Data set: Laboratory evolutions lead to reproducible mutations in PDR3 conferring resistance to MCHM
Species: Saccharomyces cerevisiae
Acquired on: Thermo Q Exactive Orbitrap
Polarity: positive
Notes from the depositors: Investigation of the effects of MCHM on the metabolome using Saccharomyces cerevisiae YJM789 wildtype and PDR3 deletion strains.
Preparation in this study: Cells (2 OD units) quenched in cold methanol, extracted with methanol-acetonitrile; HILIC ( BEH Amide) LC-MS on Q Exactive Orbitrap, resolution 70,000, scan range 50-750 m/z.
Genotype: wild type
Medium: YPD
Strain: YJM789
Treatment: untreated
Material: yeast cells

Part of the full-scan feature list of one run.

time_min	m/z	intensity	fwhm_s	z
1.35	64.018	1.4e5	4	-
1.36	263.139	1.7e6	4	1
1.36	118.104	6.8e5	5	-
1.36	113.518	6.5e5	17	-
1.36	302.171	5.7e5	3	-
1.36	134.045	5.5e5	22	-
1.36	183.087	3.3e5	6	-
1.36	289.140	3.0e5	5	-
1.36	141.066	2.0e5	4	-
1.36	264.113	1.8e5	10	-
1.36	124.040	1.7e5	8	-
1.36	156.991	1.4e5	10	-
1.37	279.170	1.2e6	3	-
1.37	177.135	9.6e5	8	-
1.37	130.050	9.4e5	27	-
1.37	181.095	4.2e5	5	-
1.37	381.187	2.7e5	6	-
1.37	191.176	1.9e5	3	-
1.37	275.258	1.8e5	24	-
1.37	384.224	1.8e5	4	-
1.37	265.112	1.8e5	21	-
1.39	319.060	1.6e6	3	-
1.39	219.207	1.0e6	4	-
1.39	244.177	9.6e5	5	-
1.39	215.150	4.9e5	7	-
1.39	245.161	4.6e5	6	-
1.39	248.174	3.5e5	6	-
1.39	258.144	3.3e5	3	-
1.39	232.143	3.1e5	6	-
1.39	191.151	2.2e5	6	-
1.39	195.993	1.4e5	6	-
1.40	274.140	5.0e5	2	-
1.40	262.188	3.3e5	10	-
1.40	221.186	3.3e5	4	-
1.40	210.113	2.2e5	6	-
1.40	61.049	1.7e5	3	-
1.40	120.066	1.4e5	9	-
1.41	306.081	1.6e6	3	-
1.41	110.522	6.8e5	6	-
1.41	89.507	6.4e5	12	-
1.41	98.985	5.8e5	14	-
1.41	98.513	5.5e5	8	-
1.41	140.011	5.2e5	10	-
1.41	158.060	4.7e5	10	-
1.41	318.181	4.1e5	2	-
1.41	154.990	3.8e5	17	-
1.41	155.082	3.0e5	17	-
1.41	172.957	2.3e5	19	-
1.41	213.149	2.2e5	15	-
1.41	276.038	2.0e5	6	-
1.41	75.032	1.4e5	3	-
1.43	499.215	1.9e6	3	-
1.43	204.087	9.3e5	6	-
1.43	130.534	6.7e5	22	-
1.43	145.050	6.2e5	3	-
1.43	198.097	5.9e5	2	-
1.43	267.145	5.5e5	3	-
1.43	326.208	5.4e5	4	-
1.43	148.061	5.0e5	33	-
1.43	125.082	4.9e5	7	-
1.43	127.039	4.5e5	2	-
1.43	219.077	4.5e5	4	-
1.43	109.023	4.1e5	14	-
1.43	84.067	1.7e5	5	-
1.43	102.056	1.5e5	11	-
1.43	55.019	1.0e5	4	-
1.44	743.138	5.6e5	8	-
1.44	157.076	4.3e5	3	-
1.45	115.064	1.9e6	5	-
1.45	144.081	1.7e6	4	-
1.45	107.050	1.3e6	3	-
1.45	243.156	1.3e6	3	-
1.45	77.039	1.1e6	3	-
1.45	228.122	1.0e6	4	-
1.45	57.022	1.0e6	2	-
1.45	174.039	8.6e5	5	-
1.45	75.032	8.6e5	3	-
1.45	55.055	8.6e5	3	-
1.45	91.055	7.5e5	4	-
1.45	177.075	7.0e5	5	-
1.45	175.087	5.9e5	6	-
1.45	253.127	5.9e5	4	-
1.45	73.029	4.5e5	2	-
1.45	93.071	4.4e5	3	-
1.45	74.024	4.4e5	4	-
1.45	83.072	2.8e5	18	-
1.45	244.130	2.3e5	5	-
1.47	148.097	1.6e6	3	-
1.47	148.004	1.5e6	3	-
1.47	249.107	1.0e6	3	-
1.47	328.223	8.6e5	4	-
1.47	167.049	8.5e5	3	-
1.47	185.960	8.5e5	2	-
1.47	163.978	8.0e5	3	-
1.47	351.176	5.0e5	7	-
1.47	83.072	3.8e5	6	-
1.47	307.122	3.4e5	6	-
1.47	73.066	2.5e5	3	-
1.47	91.382	1.8e5	13	-
1.47	83.052	1.7e5	30	-
1.48	58.066	1.4e6	3	-
1.48	69.071	1.3e6	4	-
1.48	184.095	1.1e6	4	-
1.48	178.123	6.7e5	44	-
1.48	192.040	4.5e5	5	-
1.49	146.060	1.1e6	5	-
1.49	87.093	3.7e5	5	-
1.49	156.077	3.5e5	3	-
1.51	140.082	1.3e6	5	-
1.51	181.097	6.1e5	2	-
1.51	364.342	5.7e5	3	-
1.51	113.518	3.9e5	2	-
1.51	281.009	2.6e5	4	-
1.51	284.331	2.3e5	19	-
1.51	331.190	1.8e5	5	-
1.51	71.061	1.5e5	6	-
1.52	176.009	1.5e6	2	-
1.52	237.124	1.1e6	3	-
1.52	209.996	9.5e5	3	-
1.52	151.058	8.5e5	2	-
1.52	71.069	7.5e5	2	-
1.52	61.011	7.3e5	2	-
1.52	143.082	6.8e5	3	-
1.52	102.055	4.7e5	4	-
1.52	399.261	3.4e5	3	-
1.52	159.077	2.8e5	4	-
1.52	170.081	2.4e5	14	-
1.52	84.912	2.3e5	7	-
1.52	86.909	1.3e5	6	-
1.53	157.097	1.2e6	4	-
1.53	309.932	9.9e5	2	-
1.53	423.201	7.0e5	3	-
1.53	241.998	6.8e5	5	-
1.53	275.944	5.0e5	2	-
1.53	227.968	4.6e5	2	-
1.53	326.148	4.2e5	4	-
1.53	59.050	2.9e5	5	-
1.53	201.934	2.1e5	4	-
1.53	217.118	2.0e5	4	-
1.53	128.107	1.4e5	18	-
1.53	155.082	1.3e5	16	-
1.53	489.319	1.1e5	10	-
1.53	305.128	8.8e4	11	-
1.55	178.024	1.3e6	3	-
1.55	237.988	1.1e6	2	-
1.55	277.960	7.0e5	2	-
1.55	195.996	5.8e5	2	-
1.55	148.043	4.9e5	5	-
1.55	297.004	4.4e5	3	-
1.55	211.119	4.3e5	3	-
1.55	249.192	2.5e5	3	-
1.55	90.092	2.5e5	16	-
1.55	171.077	1.5e5	4	-
1.55	300.192	1.3e5	4	-
1.55	426.822	8.6e4	6	-
1.56	190.912	1.1e6	9	-
1.56	179.028	1.0e6	5	-
1.56	139.915	6.2e5	10	-
1.56	106.951	5.7e5	10	-
1.56	237.087	4.9e5	4	-
1.56	276.872	4.7e5	7	-
1.56	83.050	3.9e5	6	-
1.56	208.014	2.8e5	6	-
1.56	321.131	2.7e5	14	-
1.56	114.893	2.6e5	10	-
1.56	223.876	2.4e5	8	-
1.56	258.900	2.2e5	6	-
1.56	183.113	2.1e5	6	-
1.56	256.982	1.5e5	8	-
1.56	307.838	1.4e5	6	-
1.56	341.136	1.3e5	12	-
1.56	316.772	8.9e4	6	-
1.58	312.132	1.3e6	3	-
1.58	188.034	1.0e6	2	-
1.58	299.020	9.8e5	2	-
1.58	358.835	7.6e5	7	-
1.58	190.121	5.6e5	3	-
1.58	171.113	5.5e5	4	-
1.58	177.135	5.4e5	5	-
1.58	280.819	3.7e5	8	-
1.58	165.114	3.0e5	3	-
1.58	282.816	2.0e5	8	-
1.58	232.811	1.7e5	8	-
1.58	192.910	1.3e5	7	-
1.58	374.228	1.2e5	3	-
1.58	503.335	9.3e4	10	-
1.59	286.176	1.7e6	5	1
1.59	432.958	1.2e6	3	-
1.59	267.134	7.7e5	2	-
1.59	516.920	7.4e5	3	-
1.59	350.995	7.4e5	3	-
1.59	80.988	4.2e5	8	-
1.59	194.855	3.7e5	10	-
1.59	324.132	3.4e5	6	-
1.59	712.652	2.5e5	5	-
1.59	210.882	2.0e5	6	-
1.59	362.088	1.8e5	3	-
1.59	610.718	1.8e5	6	-
1.59	109.917	1.6e5	6	-
1.59	79.981	1.5e5	5	-
1.59	141.913	1.0e5	6	-
1.59	342.861	7.8e4	5	-
1.59	186.222	6.0e4	6	-
1.60	542.732	1.8e6	6	1
1.60	626.693	7.4e5	6	-
1.60	371.229	5.8e5	2	-
1.60	442.796	5.7e5	7	-
1.60	401.267	5.1e5	11	-
1.60	294.843	4.8e5	7	-
1.60	121.017	4.7e5	6	-
1.60	628.692	4.5e5	6	-
1.60	526.758	4.3e5	7	-
1.60	710.654	3.6e5	5	-
1.60	309.062	2.7e5	5	-
1.60	444.794	2.5e5	6	2
1.60	409.184	2.3e5	5	-
1.60	214.841	2.3e5	8	-
1.60	546.728	2.2e5	5	-
1.60	462.766	2.0e5	6	-
1.60	528.756	1.9e5	6	-
1.60	126.921	1.8e5	6	-
1.60	378.805	1.6e5	5	-
1.60	299.126	1.5e5	8	-
1.60	380.765	1.4e5	6	-
1.60	612.717	1.4e5	4	-
1.60	448.741	1.1e5	4	-
1.60	694.679	1.1e5	5	-
1.60	176.876	8.3e4	5	-
1.60	630.690	7.7e4	3	-
1.62	425.916	1.9e6	3	-
1.62	357.240	1.3e6	12	1
1.62	242.019	6.3e5	2	-
1.62	147.044	6.3e5	3	-
1.62	119.050	5.0e5	3	-
1.62	289.141	2.8e5	10	-
1.62	332.218	2.5e5	4	-
1.62	145.170	2.4e5	17	-
1.62	296.804	2.4e5	8	-
1.62	429.298	2.3e5	14	-
1.62	454.171	2.1e5	16	-
1.62	360.833	2.1e5	7	-
1.62	231.100	1.7e5	10	-
1.62	473.324	1.2e5	6	-
1.62	265.131	9.8e4	4	-
1.62	327.194	9.0e4	5	-
1.62	415.282	8.5e4	6	-
1.62	124.087	6.8e4	6	-
1.63	233.079	9.0e5	10	1
1.63	212.843	8.6e5	9	-
1.63	277.105	5.9e5	14	-
1.63	385.272	4.7e5	11	-
1.63	384.011	3.8e5	5	-
1.63	405.972	3.5e5	4	-
1.63	421.967	3.0e5	3	-
1.63	189.053	2.7e5	10	-
1.63	110.522	2.5e5	6	-
1.63	371.219	1.6e5	7	-
1.63	190.013	1.5e5	4	-
1.63	367.152	1.5e5	9	-
1.63	261.074	1.3e5	8	-
1.63	83.066	1.2e5	4	-
1.63	371.256	1.1e5	7	-
1.63	305.100	8.8e4	4	-
1.64	176.071	1.2e6	3	-
1.64	251.150	1.2e6	4	-
1.64	87.045	1.1e6	3	-
1.64	174.887	9.5e5	10	-
1.64	86.061	9.3e5	5	-
1.64	346.055	7.4e5	8	-
1.64	360.213	7.1e5	3	-
1.64	167.082	7.0e5	2	-
1.64	154.098	6.2e5	3	-
1.64	130.065	4.6e5	3	-
1.64	174.896	2.6e5	10	-
1.64	212.852	2.1e5	9	-
1.64	347.183	1.8e5	11	-
1.64	352.816	1.2e5	4	-
1.64	369.146	8.7e4	6	-
1.66	334.981	1.4e6	3	-
1.66	330.060	1.0e6	6	1
1.66	279.134	9.1e5	3	-
1.66	298.117	9.0e5	4	-
1.66	577.275	7.5e5	3	-
1.66	310.117	5.4e5	4	-
1.66	157.097	5.1e5	3	-
1.66	295.129	3.6e5	4	-
1.66	336.072	3.4e5	3	-
1.66	323.041	2.3e5	4	-
1.66	122.027	2.3e5	5	-
1.66	83.065	1.8e5	9	-
1.66	176.885	1.3e5	8	-
1.66	152.057	9.2e4	5	-
1.67	281.113	1.5e6	3	1
1.67	117.103	1.5e6	3	-
1.67	83.058	6.8e5	11	-
1.67	256.082	5.9e5	3	-
1.67	100.076	4.1e5	3	-
1.67	124.040	2.7e5	6	-
1.67	344.182	2.6e5	9	-
1.67	318.203	2.3e5	5	-
1.67	299.101	1.9e5	3	-
1.67	297.110	1.6e5	14	-
1.67	201.124	1.4e5	5	-
1.67	114.517	9.2e4	3	-
1.67	353.136	9.0e4	8	-
1.67	295.095	8.9e4	9	-
1.68	165.967	1.9e6	2	-
1.68	253.118	1.8e6	4	-
1.68	144.982	1.8e6	9	-
1.68	346.198	1.3e6	3	-
1.68	159.124	9.8e5	2	-
1.68	149.993	9.6e5	4	-
1.68	165.114	7.9e5	3	-
1.68	357.214	6.9e5	4	-
1.68	395.169	4.3e5	2	-
1.68	311.148	3.6e5	2	-
1.68	182.048	2.3e5	6	-
1.68	595.361	1.6e5	12	-
1.68	311.126	1.4e5	11	-
1.68	455.167	1.3e5	7	-
1.68	313.105	1.0e5	8	-
1.70	237.087	1.2e6	5	-
1.70	453.168	8.7e5	15	-
1.70	128.082	7.3e5	5	-
1.70	227.139	7.1e5	3	-
1.70	345.131	3.8e5	4	-
1.70	83.064	3.5e5	10	-
1.70	441.189	3.2e5	14	-
1.70	585.355	3.0e5	3	-
1.70	338.135	3.0e5	11	-
1.70	327.121	2.8e5	12	-
1.70	539.298	2.7e5	6	-
1.70	357.131	2.4e5	4	-
1.70	401.157	1.8e5	4	-
1.70	413.193	1.8e5	13	-
1.70	199.988	1.8e5	9	-
1.70	385.162	1.8e5	7	-
1.70	339.121	1.7e5	13	-
1.70	180.990	1.7e5	9	-
1.70	311.089	1.6e5	6	-
1.70	361.126	1.5e5	3	-
1.70	417.235	1.5e5	3	-
1.70	385.199	1.4e5	3	-
1.70	183.989	1.3e5	6	-
1.70	459.199	1.3e5	3	-
1.70	138.996	1.2e5	5	-
1.70	146.060	1.2e5	4	-
1.70	355.116	1.1e5	6	-
1.70	226.012	1.1e5	5	-
1.70	369.131	1.0e5	10	-
1.70	83.039	9.2e4	12	-
1.70	196.017	7.9e4	4	-
1.71	230.114	1.9e6	3	-
1.71	331.198	1.7e6	4	-
1.71	280.129	1.4e6	3	-
1.71	284.101	1.0e6	3	-
1.71	229.119	6.6e5	3	-
1.71	331.177	5.0e5	2	-
1.71	302.171	4.9e5	5	-
1.71	316.187	3.2e5	4	-
1.71	541.278	2.7e5	6	-
1.71	268.176	2.4e5	4	-
1.71	141.959	2.4e5	6	-
1.71	323.148	2.4e5	3	-
1.71	391.284	2.3e5	8	-
1.71	411.142	1.9e5	6	-
1.71	413.157	1.8e5	3	-
1.71	397.162	1.6e5	11	-
1.71	408.369	1.4e5	6	-
1.71	308.091	1.4e5	4	-
1.71	399.251	9.3e4	12	-
1.71	111.040	8.8e4	5	-
1.72	245.113	1.9e6	3	-
1.72	276.171	1.9e6	3	-
1.72	381.154	1.3e6	2	-
1.72	237.135	1.3e6	3	-
1.72	332.182	1.2e6	3	-
1.72	134.081	5.8e5	6	-
1.72	195.123	3.5e5	4	-
1.72	141.114	3.3e5	6	-
1.72	345.213	2.9e5	5	-
1.72	359.229	1.9e5	11	-
1.72	158.913	1.7e5	6	-
1.72	279.101	1.7e5	4	-
1.72	319.285	1.6e5	6	-
1.72	111.056	1.5e5	6	-
1.72	138.066	1.5e5	11	-
1.72	251.185	1.3e5	3	-
1.72	214.253	9.9e4	4	-
1.74	365.180	1.5e6	3	-
1.74	255.158	1.5e6	3	-
1.74	268.127	1.4e6	3	-
1.74	242.161	1.2e6	4	-
1.74	371.240	9.7e5	4	-
1.74	290.109	4.2e5	2	-
1.74	215.093	3.9e5	5	-
1.74	173.202	2.0e5	10	-
1.75	242.926	1.2e6	3	-
1.75	164.921	1.1e6	3	-
1.75	247.141	3.2e5	4	-
